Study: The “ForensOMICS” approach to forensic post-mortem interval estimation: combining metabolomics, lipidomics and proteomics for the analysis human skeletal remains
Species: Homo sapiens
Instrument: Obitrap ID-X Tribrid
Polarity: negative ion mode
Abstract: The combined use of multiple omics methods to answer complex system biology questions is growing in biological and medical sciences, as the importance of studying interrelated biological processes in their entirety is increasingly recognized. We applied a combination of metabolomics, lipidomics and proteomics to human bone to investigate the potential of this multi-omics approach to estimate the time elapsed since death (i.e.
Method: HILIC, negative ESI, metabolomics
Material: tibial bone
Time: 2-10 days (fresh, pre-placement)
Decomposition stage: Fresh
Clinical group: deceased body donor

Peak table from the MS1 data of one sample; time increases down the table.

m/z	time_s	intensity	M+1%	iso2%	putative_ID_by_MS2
924.672	589	2.6e5	55	17
786.625	591	1.7e5	46	-
692.617	591	3.5e7	48	13	C43H82NO5-
682.589	591	7.6e6	50	38
676.623	591	2.6e6	51	13
709.607	591	1.9e6	47	10
760.604	591	1.9e6	51	14
806.594	591	1.2e6	64	20
861.702	591	6.1e5	55	15
731.628	591	4.0e5	39	13
646.610	591	2.7e5	55	-
828.591	591	2.0e5	57	17
822.574	591	1.9e5	51	-
750.575	591	1.6e5	58	48
726.538	591	1.6e5	47	90
758.594	591	1.5e5	37	-
650.607	593	2.5e6	45	11
640.578	593	2.4e5	47	33
718.633	594	2.6e5	53	12
666.602	595	2.2e7	45	11	C41H80NO5-
656.573	595	4.6e6	48	36
734.589	595	1.2e6	47	11	C42H81NNaO7-
780.578	595	8.6e5	57	18
384.933	595	2.1e5	-	-
452.920	595	2.0e5	13	-
705.612	595	2.0e5	57	-
620.594	595	1.5e5	41	-
873.703	596	2.5e5	59	-
906.707	596	2.1e5	38	-
905.704	599	3.2e5	-	-
931.720	600	1.4e6	66	25
921.695	600	4.1e5	59	45
957.735	601	1.7e6	65	30
559.344	601	1.6e5	-	-
706.633	602	8.9e5	50	14
696.604	603	2.7e5	-	-
993.793	603	1.8e5	61	23
947.707	603	3.9e5	76	66
1019.808	603	2.5e5	64	24
694.632	604	1.4e6	49	13	C43H84NO5-
